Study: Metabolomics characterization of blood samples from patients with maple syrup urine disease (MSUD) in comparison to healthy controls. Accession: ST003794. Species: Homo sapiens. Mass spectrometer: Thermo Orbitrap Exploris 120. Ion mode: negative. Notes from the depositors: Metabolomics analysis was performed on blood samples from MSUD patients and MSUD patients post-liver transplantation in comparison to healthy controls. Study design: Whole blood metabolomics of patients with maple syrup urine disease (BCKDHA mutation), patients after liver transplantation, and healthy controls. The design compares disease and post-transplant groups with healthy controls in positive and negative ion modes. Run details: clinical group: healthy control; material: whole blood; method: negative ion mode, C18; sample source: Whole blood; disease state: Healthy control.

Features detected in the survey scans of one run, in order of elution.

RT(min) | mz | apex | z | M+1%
0.41 | 446.7922 | 2.6e5 | - | -
0.41 | 381.8906 | 2.0e5 | - | -
0.41 | 382.8883 | 1.4e5 | - | -
0.41 | 587.8293 | 1.3e5 | - | -
0.41 | 586.8313 | 1.2e5 | - | -
0.41 | 218.8519 | 1.2e5 | - | -
0.41 | 419.9877 | 6.0e5 | 1 | 15
0.41 | 302.0519 | 4.4e5 | 1 | 17
0.41 | 320.8718 | 4.4e5 | - | -
0.41 | 380.8929 | 4.0e5 | - | -
0.41 | 586.0219 | 2.8e5 | - | -
0.41 | 235.9792 | 2.0e5 | - | -
0.41 | 322.8673 | 1.5e5 | - | -
0.41 | 394.9085 | 1.4e5 | - | -
0.41 | 344.8722 | 1.4e5 | - | -
0.41 | 143.9156 | 1.2e5 | - | -
0.41 | 292.9117 | 1.2e5 | - | -
0.41 | 552.8935 | 8.5e4 | - | -
0.41 | 420.9036 | 7.1e4 | - | -
0.42 | 286.9341 | 3.6e5 | - | -
0.42 | 326.9216 | 3.3e5 | - | -
0.42 | 82.0285 | 6.4e4 | - | -
0.42 | 418.9551 | 5.1e4 | - | -
0.42 | 120.0316 | 4.9e5 | - | -
0.42 | 432.9345 | 4.8e5 | - | -
0.42 | 594.9897 | 2.8e5 | - | -
0.42 | 422.0875 | 2.8e5 | - | -
0.42 | 344.9183 | 2.7e5 | - | -
0.42 | 164.0114 | 1.8e5 | - | -
0.42 | 678.0387 | 1.4e5 | - | -
0.42 | 270.9861 | 9.5e4 | - | -
0.42 | 953.9567 | 9.1e4 | - | -
0.42 | 796.8706 | 7.6e4 | - | -
0.42 | 288.9969 | 7.5e4 | - | -
0.42 | 68.2181 | 7.1e4 | - | -
0.42 | 459.0659 | 7.4e5 | 1 | 12
0.42 | 687.9971 | 5.8e5 | 1 | 29
0.42 | 345.0028 | 4.6e5 | - | -
0.42 | 226.9962 | 4.4e5 | - | -
0.42 | 368.9993 | 3.9e5 | - | -
0.42 | 246.9416 | 3.7e5 | - | -
0.42 | 78.9582 | 3.3e5 | - | -
0.42 | 66.2382 | 2.8e5 | - | -
0.42 | 697.0091 | 2.2e5 | 1 | 43
0.42 | 352.9680 | 2.2e5 | - | -
0.42 | 380.0154 | 2.2e5 | - | -
0.42 | 156.9446 | 2.1e5 | - | -
0.42 | 696.0111 | 2.0e5 | - | -
0.42 | 879.9196 | 2.0e5 | - | -
0.42 | 374.9426 | 1.5e5 | - | -
0.42 | 267.9003 | 1.4e5 | - | -
0.42 | 67.2167 | 9.5e4 | - | -
0.42 | 96.0203 | 9.3e4 | - | -
0.42 | 84.7476 | 9.1e4 | - | -
0.42 | 334.9578 | 7.9e4 | - | -
0.42 | 574.9377 | 7.9e4 | - | -
0.42 | 447.9260 | 6.2e4 | - | -
0.42 | 669.0264 | 5.7e4 | - | -
0.42 | 174.9340 | 5.6e4 | - | -
0.42 | 162.0296 | 5.2e4 | - | -
0.43 | 88.9879 | 6.0e5 | - | -
0.43 | 686.9994 | 3.6e5 | - | -
0.43 | 350.9961 | 3.5e5 | - | -
0.43 | 359.0021 | 2.8e5 | - | -
0.43 | 678.9850 | 2.7e5 | - | -
0.43 | 93.0206 | 2.7e5 | - | -
0.43 | 285.9107 | 2.7e5 | 1 | 23
0.43 | 304.0789 | 1.9e5 | - | -
0.43 | 378.8965 | 1.8e5 | - | -
0.43 | 289.0678 | 1.8e5 | - | -
0.43 | 621.1210 | 1.6e5 | - | -
0.43 | 114.9493 | 1.5e5 | - | -
0.43 | 241.0119 | 1.4e5 | - | -
0.43 | 196.8854 | 1.3e5 | - | -
0.43 | 211.0013 | 1.3e5 | - | -
0.43 | 370.9789 | 1.1e5 | - | -
0.43 | 286.9092 | 8.0e4 | - | -
0.43 | 878.9212 | 7.4e4 | - | -
0.43 | 379.0500 | 7.1e4 | - | -
0.43 | 567.1079 | 6.3e4 | - | -
0.43 | 107.0237 | 6.0e4 | - | -
0.43 | 202.0821 | 5.2e4 | - | -
0.43 | 639.0938 | 7.2e5 | - | -
0.43 | 275.0174 | 6.4e5 | - | -
0.43 | 405.0280 | 5.4e5 | - | -
0.43 | 374.9971 | 4.0e5 | - | -
0.43 | 72.7711 | 2.0e5 | - | -
0.43 | 583.1741 | 2.0e5 | - | -
0.43 | 906.0513 | 1.6e5 | - | -
0.43 | 282.9164 | 1.4e5 | - | -
0.43 | 389.9532 | 1.1e5 | - | -
0.43 | 148.9646 | 8.7e4 | - | -
0.43 | 601.0693 | 6.0e4 | - | -
0.43 | 396.9941 | 5.8e4 | - | -
0.43 | 195.8597 | 5.1e4 | - | -
0.44 | 393.0075 | 5.7e5 | - | -
0.44 | 232.9395 | 4.0e5 | - | -
0.44 | 298.9302 | 3.7e5 | - | -
0.44 | 280.9196 | 2.9e5 | - | -
0.44 | 273.0729 | 2.5e5 | - | -
